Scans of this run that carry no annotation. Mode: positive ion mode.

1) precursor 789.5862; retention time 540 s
789.586	100
788.029	1
787.567	3
787.035	1
786.533	1
785.589	1
677.243	1
437.253	1
433.307	1
415.292	3
398.280	1
397.284	2
358.290	1
357.290	1
337.116	1
184.079	1

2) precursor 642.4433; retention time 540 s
642.443	100
640.761	2
640.473	8
640.100	3
639.673	1
639.473	12
639.415	5
638.944	2
480.838	1
361.240	2
360.244	1
359.227	3
317.182	2
133.089	3
89.062	1

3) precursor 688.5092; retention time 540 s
686.972	81
686.606	2
686.471	100
686.346	2
685.539	13
622.438	2
621.433	3
563.391	2
505.352	7
448.309	3
447.306	7
389.261	4
331.216	3
313.204	2
233.180	3
175.139	4
117.093	4

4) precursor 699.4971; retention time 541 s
699.497	100
697.483	1
679.475	1
664.957	1
664.457	1
655.266	1
621.433	1
563.391	1
505.348	1
447.303	1
389.262	1
333.127	1
175.138	1
117.094	1

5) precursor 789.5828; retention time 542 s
789.586	100
787.567	3
786.587	1
786.525	1
699.228	1
677.244	1
655.273	1
433.303	1
415.295	3
398.291	1
397.282	3
358.293	1
357.292	1
184.081	1

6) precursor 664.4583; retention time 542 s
664.458	100
662.458	24
661.476	9
645.280	2
598.433	2
177.118	2

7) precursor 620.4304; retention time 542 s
620.426	100
618.495	11
618.424	8
618.359	2
617.945	2
617.489	38
617.347	2
558.031	9
541.024	5
540.019	34
539.918	2
478.004	12
476.008	6
458.001	2
456.006	5
415.988	3
413.984	4
393.987	7
353.962	2
341.217	2
339.259	4
337.244	6
331.965	5
307.167	2
269.128	3
265.172	2
177.124	2

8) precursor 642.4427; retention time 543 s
642.444	100
640.757	3
640.464	8
640.106	3
639.938	2
639.887	2
639.758	2
639.476	12
639.420	7
573.391	2
505.338	3
361.240	2
359.224	2
337.114	2
317.179	3

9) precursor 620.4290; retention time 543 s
620.428	100
618.496	13
618.437	5
617.671	1
617.489	26
617.433	7
558.033	6
541.020	2
540.021	21
505.355	1
478.991	1
478.002	5
476.006	5
457.997	1
456.002	3
415.983	2
413.984	3
395.981	2
393.986	3
353.968	2
351.967	1
341.213	1
340.264	1
339.258	3
337.247	4
331.966	3
308.944	1
307.164	1
269.129	2
204.982	1
177.116	2
89.061	1

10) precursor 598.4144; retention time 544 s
598.415	100
596.432	5
596.359	2
595.442	9
595.380	5
319.228	2
318.220	2
316.211	4
245.121	2
166.096	2
144.082	2

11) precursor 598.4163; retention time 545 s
598.414	100
596.434	3
595.440	7
595.372	3
470.278	1
318.227	2
316.202	2
247.133	1
166.103	1

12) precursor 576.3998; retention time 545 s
576.401	100
574.896	3
574.401	9
573.448	4
573.382	9
557.463	4
537.321	4
365.150	4
337.116	6
313.244	2
289.107	2
279.248	2
261.121	3
241.201	2
233.084	4
187.151	2
177.116	2
149.137	2
147.119	2
131.089	3
109.106	2
95.087	4
90.978	2

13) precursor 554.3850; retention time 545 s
554.390	100
552.409	21
552.344	9
551.406	23
551.351	12
188.108	3
171.123	3
157.105	3
145.108	3
135.124	3
131.090	3
81.071	3

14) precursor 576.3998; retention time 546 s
576.401	100
574.487	2
574.400	5
573.883	2
573.513	2
573.408	6
557.471	3
475.391	2
389.352	2
365.144	4
337.114	4
267.165	2
261.116	3
233.081	4
149.138	2
147.123	3
89.062	2

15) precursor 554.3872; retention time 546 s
554.387	100
552.413	14
552.356	6
551.641	3
551.408	35
551.344	9
226.957	5
211.100	3
197.133	3
175.152	4
157.105	3
147.120	3
145.106	4
135.119	4
133.104	5
123.119	3
119.090	5
90.979	3

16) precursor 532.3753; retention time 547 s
532.373	100
530.434	6
530.354	4
529.417	5
529.377	4
337.112	4

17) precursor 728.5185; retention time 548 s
728.519	100
727.009	1
726.854	3
726.522	11
726.186	15
725.983	1
725.853	25
725.673	1
725.517	19
725.384	1
725.155	1
724.987	6
724.505	1
698.493	1
663.468	1
623.348	1
621.438	1
599.447	1
563.394	1
505.345	1
430.288	1
365.147	1
337.112	1
233.184	1
186.128	1
175.138	1
117.096	1
99.084	1

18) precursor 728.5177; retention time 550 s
728.518	100
726.853	2
726.523	3
726.187	8
725.991	1
725.853	12
725.518	10
724.993	3
505.347	1
447.304	1
389.266	1
186.127	1
117.094	1

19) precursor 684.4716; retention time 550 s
684.472	100
682.522	3
682.471	3
682.351	2
681.963	3
681.492	8
680.960	11
662.471	2
661.970	2
661.765	2
661.472	9
367.151	4
366.148	4
365.150	6
338.117	3
337.114	3
310.244	2
226.957	2
87.047	2

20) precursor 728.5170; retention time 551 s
728.518	100
726.854	1
726.522	3
726.187	4
725.852	7
725.518	6
724.982	1
505.346	1
447.306	1
389.260	1
175.139	1
117.094	1

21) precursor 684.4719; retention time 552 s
684.471	100
682.964	3
682.483	4
682.427	2
681.972	3
681.462	8
680.961	17
661.474	4
540.546	3
539.538	3
367.149	2
366.151	8
365.152	4
339.113	2
338.116	2
337.116	6

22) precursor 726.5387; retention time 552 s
724.988	61
724.489	67
724.431	21
723.522	100
723.414	37
680.480	11
679.480	22
667.339	11
621.442	28
599.446	11
563.389	27
505.348	17
447.304	41
389.263	17
337.115	35
331.218	14
313.213	13
186.131	20
175.136	19
157.126	13
117.095	24

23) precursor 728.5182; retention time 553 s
728.518	100
726.859	1
726.521	2
726.189	3
725.853	6
725.516	5
724.985	1
563.392	1
447.306	1
389.261	1
337.115	2
117.093	1

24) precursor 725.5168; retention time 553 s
725.518	100
723.523	51
723.407	15
722.497	5
679.483	9
621.434	9
564.394	6
563.393	10
505.351	10
448.304	5
447.302	12
389.263	17
371.250	5
338.119	10
337.114	40
331.219	5
233.184	7
186.130	7
175.139	14
157.126	6
157.107	6
117.094	12

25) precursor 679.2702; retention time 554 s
677.484	7
677.405	3
676.533	3
676.489	2
676.441	2
539.536	8
538.536	22
537.526	4
536.522	5
367.151	2
366.151	20
365.146	100
365.105	5
338.117	10
337.113	47
326.313	3

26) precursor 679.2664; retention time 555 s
677.483	6
677.407	2
676.471	4
539.535	7
538.535	21
537.523	4
536.521	6
520.526	2
367.146	3
366.151	19
365.147	100
338.120	10
337.114	45
326.314	3

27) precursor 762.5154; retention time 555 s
762.521	4
760.593	5
760.557	4
759.562	8
759.034	4
758.828	3
742.488	3
736.519	3
730.520	4
730.019	20
729.523	44
729.447	5
729.019	83
728.941	4
728.860	3
728.519	100
728.012	11
727.515	9
719.504	2
717.516	3
716.515	3
715.503	4
446.247	3
445.243	7
365.142	4
338.122	3
337.117	22
226.961	4
158.969	3

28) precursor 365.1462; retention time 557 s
365.146	100
243.103	3
226.960	6
163.080	4
158.969	17
105.035	3
90.978	17

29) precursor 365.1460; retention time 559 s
365.146	100
363.221	4
300.899	4
226.960	9
158.969	16
90.979	30

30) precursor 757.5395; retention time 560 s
757.540	100
755.583	3
755.489	1
754.514	2
754.011	1
753.577	1
737.510	1
729.028	1
727.508	1
679.477	1
621.433	1
563.388	1
505.342	1
447.306	1
445.244	1
365.142	1

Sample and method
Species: Homo sapiens
Mass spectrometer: impact
Preparation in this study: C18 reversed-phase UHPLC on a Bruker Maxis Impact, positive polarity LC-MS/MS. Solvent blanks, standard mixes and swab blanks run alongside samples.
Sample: method: C18 RP-UHPLC, positive mode, Bruker Maxis Impact; material: Stool
Dataset: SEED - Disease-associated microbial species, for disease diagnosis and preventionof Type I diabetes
